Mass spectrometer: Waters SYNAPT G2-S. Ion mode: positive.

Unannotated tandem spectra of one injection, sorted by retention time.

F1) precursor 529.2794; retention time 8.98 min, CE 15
{103.054, 44}
{110.073, 62}
{120.081, 97}
{129.104, 100}
{138.052, 33}
{144.065, 36}
{144.086, 41}
{147.054, 46}
{153.067, 58}
{169.172, 40}
{183.076, 42}
{183.151, 38}
{188.945, 38}
{189.122, 38}
{190.102, 34}
{202.826, 52}
{232.025, 33}
{246.090, 41}
{288.774, 34}
{306.189, 34}
{333.157, 54}
{340.116, 40}
{384.062, 45}
{397.183, 41}
{407.736, 40}
{409.739, 33}
{416.348, 51}
{417.139, 54}
{426.240, 48}
{441.338, 47}
{450.656, 38}
{486.215, 40}
{493.191, 33}
{517.234, 34}
{520.749, 36}
{527.559, 38}

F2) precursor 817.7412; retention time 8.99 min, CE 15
{110.071, 33}
{120.080, 21}
{212.139, 20}
{425.772, 22}
{559.788, 21}
{634.786, 24}
{690.146, 26}
{700.213, 23}
{709.345, 18}
{740.056, 18}
{749.622, 19}
{751.054, 18}
{756.376, 31}
{756.390, 32}
{756.714, 100}
{757.051, 55}
{757.188, 19}
{757.209, 21}
{757.392, 23}
{758.392, 30}
{768.382, 20}
{779.505, 30}
{780.054, 46}
{780.560, 18}
{790.086, 19}
{796.375, 18}
{806.359, 26}
{809.400, 20}
{810.756, 18}
{811.747, 21}
{814.899, 45}
{815.635, 25}

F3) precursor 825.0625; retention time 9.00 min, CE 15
{110.069, 14}
{129.104, 27}
{198.091, 21}
{241.115, 15}
{448.233, 14}
{627.050, 14}
{656.692, 18}
{668.263, 15}
{689.024, 15}
{697.705, 15}
{742.644, 16}
{743.872, 18}
{759.710, 19}
{762.152, 14}
{772.382, 14}
{780.592, 21}
{782.650, 15}
{783.186, 19}
{789.201, 15}
{791.919, 16}
{794.566, 26}
{801.387, 19}
{804.330, 16}
{811.382, 24}
{812.884, 15}
{814.089, 16}
{814.382, 17}
{814.629, 17}
{819.396, 20}
{820.036, 18}
{820.068, 14}
{821.645, 18}
{822.391, 15}
{825.069, 100}

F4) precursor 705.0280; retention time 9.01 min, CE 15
{105.068, 42}
{129.102, 44}
{130.066, 44}
{136.075, 82}
{162.103, 47}
{213.086, 64}
{282.102, 41}
{343.652, 43}
{366.176, 78}
{435.221, 69}
{494.241, 42}
{509.571, 57}
{522.662, 43}
{529.305, 43}
{540.233, 44}
{542.924, 51}
{545.270, 57}
{591.625, 41}
{602.927, 41}
{622.290, 64}
{627.841, 41}
{629.628, 57}
{632.309, 41}
{634.586, 64}
{635.617, 50}
{638.986, 66}
{651.231, 51}
{651.322, 86}
{664.201, 46}
{676.098, 40}
{683.741, 100}
{687.193, 79}
{700.120, 62}
{700.153, 79}
{701.352, 57}
{701.984, 52}

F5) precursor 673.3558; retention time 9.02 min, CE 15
{129.103, 98}
{138.057, 37}
{147.077, 38}
{167.114, 37}
{169.135, 76}
{184.107, 39}
{201.108, 35}
{216.137, 41}
{226.157, 37}
{234.106, 41}
{238.091, 47}
{278.157, 45}
{336.211, 34}
{355.198, 44}
{361.206, 71}
{374.250, 44}
{434.224, 37}
{508.950, 39}
{536.024, 61}
{539.066, 50}
{564.276, 43}
{568.288, 49}
{596.279, 37}
{599.319, 38}
{612.033, 41}
{616.333, 43}
{623.096, 34}
{626.597, 36}
{627.551, 75}
{643.377, 81}
{651.653, 52}
{658.267, 35}
{661.565, 34}
{661.813, 44}
{663.282, 100}
{665.344, 34}

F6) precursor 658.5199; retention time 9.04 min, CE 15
{110.071, 64}
{120.082, 75}
{129.101, 79}
{136.075, 96}
{141.102, 86}
{155.082, 78}
{172.184, 87}
{212.105, 100}
{289.053, 73}
{291.142, 59}
{297.878, 94}
{326.212, 71}
{372.665, 68}
{378.689, 64}
{408.074, 60}
{425.849, 91}
{460.790, 75}
{464.262, 69}
{479.231, 64}
{480.762, 58}
{499.580, 74}
{512.278, 60}
{546.330, 76}
{586.319, 68}
{586.789, 75}
{587.309, 80}
{594.324, 58}
{611.910, 57}
{616.410, 74}
{617.844, 64}
{625.046, 67}
{631.519, 75}
{652.297, 73}
{655.198, 92}
{656.321, 84}
{657.012, 64}

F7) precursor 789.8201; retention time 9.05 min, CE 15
{110.072, 31}
{129.099, 38}
{129.104, 35}
{195.075, 27}
{414.240, 31}
{597.214, 27}
{601.699, 35}
{649.960, 30}
{657.672, 27}
{667.540, 31}
{687.844, 29}
{701.292, 46}
{703.304, 38}
{717.259, 28}
{719.026, 30}
{721.358, 27}
{733.346, 36}
{751.042, 50}
{767.326, 26}
{767.358, 29}
{772.408, 65}
{773.658, 30}
{774.863, 27}
{777.029, 30}
{779.511, 34}
{780.335, 26}
{781.068, 36}
{781.193, 26}
{782.736, 34}
{784.744, 34}
{785.208, 32}
{786.624, 37}
{787.680, 32}
{789.814, 100}

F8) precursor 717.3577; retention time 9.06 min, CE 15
{110.072, 46}
{120.082, 45}
{129.102, 100}
{155.082, 45}
{355.122, 52}
{369.138, 65}
{525.299, 42}
{539.957, 47}
{541.228, 49}
{562.495, 55}
{588.106, 71}
{600.562, 45}
{600.695, 52}
{608.007, 62}
{609.632, 46}
{617.284, 49}
{628.296, 45}
{669.173, 63}
{672.874, 50}
{674.368, 41}
{682.308, 74}
{685.366, 59}
{687.910, 50}
{690.349, 65}
{692.569, 50}
{694.307, 41}
{695.144, 65}
{697.323, 50}
{702.893, 42}
{703.358, 48}
{704.332, 49}
{708.865, 70}
{709.099, 51}
{713.347, 43}
{713.362, 65}
{714.027, 59}

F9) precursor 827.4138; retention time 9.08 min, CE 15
{129.102, 46}
{226.118, 24}
{481.276, 22}
{501.267, 24}
{591.615, 23}
{698.316, 27}
{725.562, 24}
{737.360, 25}
{752.756, 25}
{762.404, 25}
{763.370, 34}
{764.017, 50}
{765.317, 22}
{770.367, 25}
{774.320, 34}
{781.453, 23}
{781.575, 24}
{789.536, 73}
{793.187, 28}
{793.911, 26}
{794.221, 28}
{801.417, 34}
{802.933, 23}
{806.248, 45}
{806.852, 24}
{807.220, 29}
{810.250, 24}
{814.087, 31}
{818.822, 52}
{820.365, 24}
{820.393, 24}
{820.587, 25}
{823.853, 25}
{824.648, 34}
{827.409, 100}

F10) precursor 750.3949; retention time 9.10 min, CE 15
{120.080, 26}
{129.105, 15}
{153.101, 25}
{169.135, 16}
{286.175, 14}
{287.808, 16}
{353.118, 17}
{380.194, 17}
{433.220, 17}
{452.249, 15}
{477.288, 19}
{534.245, 17}
{564.555, 18}
{601.286, 14}
{637.041, 23}
{643.785, 22}
{654.809, 15}
{658.323, 15}
{682.148, 17}
{682.370, 16}
{684.100, 17}
{694.198, 16}
{697.313, 14}
{709.676, 19}
{726.348, 15}
{736.014, 18}
{738.309, 18}
{738.840, 18}
{739.178, 16}
{741.345, 14}
{741.686, 30}
{745.098, 17}
{745.333, 15}
{746.779, 100}
{746.863, 15}
{747.070, 22}

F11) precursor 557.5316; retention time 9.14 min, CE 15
{120.080, 100}
{121.078, 47}
{129.103, 56}
{140.071, 56}
{181.133, 43}
{196.105, 60}
{200.138, 46}
{212.071, 45}
{217.111, 83}
{251.114, 45}
{276.148, 51}
{287.140, 43}
{296.127, 45}
{307.135, 43}
{309.093, 50}
{319.128, 52}
{345.187, 45}
{356.669, 52}
{359.817, 43}
{390.190, 49}
{411.128, 50}
{415.066, 44}
{423.232, 43}
{429.233, 47}
{454.994, 44}
{472.733, 49}
{479.274, 51}
{492.252, 45}
{495.181, 46}
{508.577, 68}
{513.966, 50}
{530.621, 45}
{536.634, 64}
{542.259, 59}
{547.940, 44}
{554.806, 55}

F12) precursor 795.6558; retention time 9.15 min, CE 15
{110.074, 24}
{167.079, 19}
{514.278, 20}
{536.808, 22}
{571.774, 27}
{628.256, 18}
{628.505, 24}
{660.556, 19}
{669.070, 21}
{676.353, 24}
{698.552, 20}
{703.927, 19}
{717.592, 23}
{727.730, 21}
{739.699, 18}
{740.857, 23}
{745.644, 20}
{749.539, 20}
{750.090, 20}
{753.354, 19}
{755.322, 21}
{769.897, 26}
{775.407, 22}
{779.190, 19}
{780.829, 20}
{781.678, 19}
{785.054, 20}
{791.915, 22}
{792.833, 42}
{793.551, 22}
{793.763, 18}
{795.649, 100}

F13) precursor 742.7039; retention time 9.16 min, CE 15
{110.073, 40}
{120.081, 75}
{136.076, 39}
{157.057, 35}
{227.100, 29}
{251.114, 27}
{283.104, 28}
{556.403, 31}
{575.332, 62}
{577.831, 27}
{579.291, 34}
{592.499, 28}
{601.820, 27}
{653.245, 29}
{691.688, 28}
{692.299, 30}
{695.248, 30}
{696.618, 28}
{698.823, 35}
{707.007, 27}
{712.369, 42}
{714.623, 34}
{722.006, 35}
{722.978, 34}
{723.998, 40}
{724.338, 93}
{724.355, 29}
{724.671, 100}
{729.526, 34}
{733.895, 34}
{736.081, 32}
{736.611, 26}
{737.323, 27}
{738.009, 32}
{738.962, 73}
{742.715, 71}

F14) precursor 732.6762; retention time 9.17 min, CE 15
{109.079, 56}
{110.072, 63}
{120.081, 80}
{126.056, 54}
{129.104, 82}
{132.084, 51}
{143.116, 51}
{176.085, 54}
{185.166, 72}
{298.121, 60}
{431.186, 67}
{510.242, 51}
{531.288, 71}
{538.284, 56}
{549.096, 51}
{565.324, 61}
{578.298, 58}
{588.247, 59}
{591.060, 62}
{625.249, 58}
{630.960, 51}
{631.799, 61}
{652.375, 100}
{653.318, 57}
{663.309, 72}
{670.314, 81}
{672.333, 63}
{674.711, 54}
{682.776, 56}
{703.835, 58}
{707.359, 54}
{711.291, 64}
{713.297, 51}
{713.359, 68}

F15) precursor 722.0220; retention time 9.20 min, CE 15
{120.082, 51}
{129.103, 60}
{131.107, 33}
{136.075, 64}
{184.058, 32}
{199.107, 51}
{226.120, 52}
{409.669, 40}
{537.301, 34}
{576.272, 56}
{590.268, 39}
{598.516, 34}
{604.660, 32}
{615.815, 62}
{619.495, 32}
{631.301, 36}
{635.149, 32}
{644.657, 48}
{650.493, 47}
{650.654, 39}
{650.826, 36}
{662.658, 32}
{673.663, 32}
{674.832, 32}
{676.344, 45}
{686.650, 34}
{687.077, 38}
{709.371, 100}
{709.669, 82}
{710.356, 38}
{713.071, 32}
{715.844, 51}
{716.488, 60}
{717.234, 50}
{717.582, 33}
{718.659, 33}

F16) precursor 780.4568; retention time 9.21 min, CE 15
{115.088, 22}
{129.102, 29}
{141.102, 20}
{155.084, 23}
{169.096, 88}
{226.117, 27}
{246.141, 34}
{397.194, 22}
{414.233, 70}
{415.233, 23}
{492.257, 21}
{587.230, 23}
{625.282, 20}
{648.395, 24}
{666.380, 26}
{694.368, 22}
{709.021, 23}
{722.139, 24}
{727.590, 22}
{730.352, 28}
{730.573, 31}
{732.342, 21}
{743.188, 39}
{745.726, 29}
{752.107, 23}
{757.428, 21}
{759.498, 21}
{759.792, 26}
{760.732, 52}
{770.494, 21}
{777.566, 22}
{777.950, 30}
{778.633, 25}
{780.457, 100}

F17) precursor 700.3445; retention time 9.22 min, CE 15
{101.070, 37}
{110.072, 25}
{167.084, 33}
{169.135, 28}
{197.127, 35}
{199.105, 37}
{212.107, 40}
{441.906, 40}
{457.742, 31}
{474.226, 24}
{497.244, 26}
{544.233, 24}
{561.693, 24}
{572.782, 24}
{586.314, 31}
{609.332, 41}
{610.427, 25}
{626.080, 28}
{642.296, 50}
{650.654, 24}
{651.677, 24}
{652.766, 24}
{656.372, 28}
{658.854, 37}
{663.019, 32}
{664.823, 42}
{679.304, 57}
{682.348, 64}
{684.570, 28}
{693.328, 30}
{696.072, 32}
{696.691, 39}
{696.766, 26}
{697.138, 26}
{697.595, 29}
{700.347, 100}

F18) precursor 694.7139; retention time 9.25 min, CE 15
{110.072, 49}
{114.920, 22}
{120.083, 22}
{129.102, 35}
{159.095, 30}
{169.137, 26}
{171.075, 22}
{184.062, 27}
{255.131, 24}
{420.362, 29}
{460.693, 24}
{465.214, 23}
{505.787, 24}
{540.644, 34}
{543.773, 21}
{565.055, 37}
{568.245, 22}
{606.766, 38}
{629.307, 22}
{641.369, 24}
{642.639, 26}
{645.347, 32}
{651.036, 27}
{657.521, 28}
{658.058, 26}
{671.304, 38}
{674.858, 26}
{679.878, 58}
{679.959, 25}
{680.918, 84}
{682.171, 32}
{689.037, 24}
{690.035, 25}
{690.249, 31}
{690.351, 22}
{694.718, 100}

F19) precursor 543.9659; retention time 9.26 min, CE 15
{102.056, 40}
{110.071, 100}
{115.087, 52}
{126.058, 50}
{129.102, 90}
{141.103, 55}
{160.097, 38}
{164.036, 38}
{165.102, 45}
{173.088, 71}
{195.111, 37}
{198.120, 43}
{210.091, 41}
{254.163, 52}
{264.313, 52}
{292.127, 39}
{306.150, 43}
{350.187, 37}
{401.173, 72}
{437.728, 37}
{463.432, 53}
{468.278, 43}
{471.738, 60}
{478.948, 37}
{496.812, 42}
{498.121, 45}
{500.939, 37}
{506.293, 36}
{507.774, 40}
{511.242, 45}
{522.337, 37}
{522.711, 38}
{523.619, 37}
{523.961, 56}
{529.820, 58}
{532.296, 45}

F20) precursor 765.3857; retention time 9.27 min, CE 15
{110.072, 54}
{129.104, 79}
{167.079, 39}
{179.050, 38}
{200.115, 37}
{326.205, 38}
{335.139, 37}
{344.172, 37}
{411.212, 40}
{645.810, 53}
{651.110, 51}
{665.796, 50}
{671.257, 41}
{681.303, 39}
{689.669, 41}
{690.370, 44}
{690.783, 42}
{699.405, 37}
{701.011, 49}
{704.352, 45}
{717.759, 63}
{722.835, 47}
{725.261, 42}
{727.804, 71}
{729.127, 42}
{734.326, 47}
{748.014, 75}
{750.807, 98}
{752.666, 45}
{753.074, 37}
{756.332, 39}
{756.398, 40}
{756.602, 41}
{763.878, 84}
{765.385, 100}

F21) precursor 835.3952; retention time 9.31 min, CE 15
{110.071, 54}
{138.057, 52}
{355.193, 46}
{388.188, 42}
{588.841, 60}
{634.959, 51}
{731.702, 79}
{742.044, 48}
{759.327, 44}
{759.376, 51}
{764.960, 47}
{767.029, 47}
{768.142, 71}
{789.612, 56}
{790.334, 46}
{794.360, 48}
{800.378, 51}
{805.447, 65}
{807.353, 48}
{807.420, 53}
{811.621, 53}
{811.652, 43}
{812.885, 46}
{823.713, 56}
{825.684, 46}
{827.870, 100}
{828.408, 59}
{828.700, 54}
{829.709, 49}
{830.366, 49}
{830.751, 48}
{832.191, 44}
{835.389, 51}

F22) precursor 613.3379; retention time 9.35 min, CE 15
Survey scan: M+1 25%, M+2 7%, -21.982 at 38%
{613.339, 100}

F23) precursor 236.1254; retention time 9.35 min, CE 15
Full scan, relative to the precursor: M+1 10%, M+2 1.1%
{115.054, 1}
{120.991, 3}
{121.991, 1}
{132.904, 24}
{133.141, 2}
{133.914, 3}
{134.914, 2}
{136.894, 2}
{136.930, 1}
{147.014, 1}
{149.906, 3}
{150.908, 2}
{153.131, 2}
{153.911, 2}
{155.082, 3}
{161.051, 1}
{167.917, 4}
{168.104, 3}
{176.152, 3}
{177.906, 2}
{178.078, 3}
{178.967, 2}
{179.023, 1}
{179.079, 3}
{180.033, 3}
{180.090, 2}
{182.098, 3}
{184.879, 2}
{194.084, 3}
{195.093, 3}
{195.914, 5}
{202.075, 2}
{219.274, 2}
{220.105, 2}
{220.853, 4}
{236.125, 100}

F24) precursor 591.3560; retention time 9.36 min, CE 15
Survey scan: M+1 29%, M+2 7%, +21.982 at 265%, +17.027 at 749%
{110.071, 100}
{110.075, 48}
{120.079, 37}
{127.087, 48}
{129.065, 37}
{137.071, 39}
{139.084, 36}
{173.128, 56}
{185.101, 47}
{192.112, 49}
{209.137, 35}
{232.084, 42}
{240.137, 48}
{244.124, 36}
{249.092, 54}
{295.035, 39}
{342.216, 37}
{351.665, 41}
{382.279, 37}
{426.235, 55}
{429.722, 36}
{442.733, 39}
{442.923, 70}
{445.236, 36}
{453.111, 39}
{456.729, 37}
{469.686, 55}
{470.700, 50}
{472.278, 36}
{488.439, 51}
{492.564, 37}
{497.732, 37}
{500.248, 38}
{519.565, 39}
{522.054, 55}
{566.987, 40}

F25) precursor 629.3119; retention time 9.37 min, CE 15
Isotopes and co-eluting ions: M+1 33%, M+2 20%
{110.072, 97}
{115.088, 36}
{120.082, 77}
{129.103, 75}
{130.052, 55}
{141.102, 40}
{159.081, 39}
{168.087, 39}
{179.082, 45}
{183.149, 41}
{242.153, 36}
{263.145, 36}
{268.097, 48}
{300.171, 39}
{310.180, 42}
{364.687, 53}
{404.813, 44}
{436.193, 42}
{450.745, 43}
{459.739, 46}
{506.609, 36}
{514.164, 38}
{536.712, 36}
{538.140, 47}
{545.844, 35}
{547.530, 40}
{563.262, 36}
{575.323, 100}
{584.474, 71}
{592.777, 55}
{608.795, 52}
{610.511, 47}
{613.682, 41}
{623.530, 51}
{626.282, 62}
{629.318, 94}

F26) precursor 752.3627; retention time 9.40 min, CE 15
{126.060, 44}
{127.088, 23}
{129.106, 19}
{156.083, 18}
{226.153, 17}
{360.709, 17}
{465.279, 17}
{608.852, 17}
{618.061, 20}
{619.054, 25}
{637.746, 17}
{649.325, 22}
{658.838, 19}
{663.682, 26}
{668.352, 21}
{675.192, 18}
{675.831, 37}
{676.311, 22}
{676.327, 22}
{682.481, 17}
{688.338, 31}
{692.889, 19}
{700.965, 22}
{712.869, 19}
{718.145, 20}
{723.084, 20}
{724.657, 24}
{726.018, 28}
{730.891, 26}
{731.972, 17}
{741.441, 22}
{744.748, 20}
{747.094, 17}
{747.692, 26}
{749.038, 17}
{752.373, 100}

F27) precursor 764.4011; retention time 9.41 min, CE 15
{129.103, 48}
{136.074, 35}
{163.126, 24}
{167.080, 26}
{169.135, 27}
{244.096, 25}
{450.218, 30}
{472.243, 28}
{540.283, 24}
{548.335, 25}
{632.780, 33}
{646.381, 32}
{665.327, 28}
{682.862, 25}
{689.331, 26}
{707.356, 25}
{711.852, 30}
{722.996, 32}
{724.170, 32}
{729.859, 27}
{731.917, 39}
{743.025, 27}
{754.394, 25}
{755.532, 25}
{756.395, 24}
{757.390, 100}
{759.400, 35}
{759.796, 26}
{760.378, 24}
{761.397, 24}
{762.766, 28}
{764.405, 61}

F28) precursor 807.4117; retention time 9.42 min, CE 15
{110.072, 48}
{120.081, 100}
{129.103, 59}
{213.125, 40}
{250.096, 40}
{461.083, 52}
{472.238, 45}
{594.284, 51}
{596.679, 71}
{607.113, 61}
{692.300, 49}
{723.243, 38}
{738.279, 45}
{751.268, 48}
{757.079, 41}
{758.403, 46}
{759.703, 46}
{762.738, 49}
{768.058, 40}
{769.870, 63}
{778.351, 44}
{784.609, 40}
{801.341, 46}
{801.562, 47}
{801.868, 39}
{802.749, 88}
{802.895, 57}
{805.394, 45}

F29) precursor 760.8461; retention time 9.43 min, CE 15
{120.083, 44}
{136.077, 20}
{141.105, 25}
{195.111, 18}
{226.117, 18}
{235.118, 23}
{325.188, 22}
{485.582, 24}
{500.382, 18}
{551.247, 18}
{628.746, 19}
{638.334, 16}
{651.298, 16}
{665.683, 17}
{671.795, 17}
{674.316, 16}
{692.527, 28}
{693.292, 16}
{696.834, 17}
{702.076, 19}
{710.356, 17}
{713.080, 20}
{714.139, 16}
{717.406, 20}
{726.634, 17}
{727.716, 23}
{736.715, 17}
{739.990, 20}
{742.831, 16}
{751.364, 16}
{752.323, 22}
{754.843, 62}
{756.598, 22}
{757.055, 20}
{760.835, 33}
{760.853, 100}

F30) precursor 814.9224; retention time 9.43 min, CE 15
{110.071, 37}
{120.080, 32}
{129.102, 100}
{169.133, 31}
{203.066, 36}
{217.081, 36}
{578.731, 36}
{615.234, 32}
{691.575, 62}
{706.698, 38}
{709.379, 44}
{715.882, 64}
{717.346, 32}
{721.186, 40}
{741.856, 51}
{744.718, 46}
{771.463, 32}
{772.161, 70}
{774.767, 49}
{776.061, 36}
{776.372, 32}
{784.367, 38}
{793.793, 33}
{796.365, 56}
{797.566, 54}
{809.393, 54}
{809.511, 53}
{810.986, 33}
{811.230, 32}
{811.372, 32}
{811.743, 58}
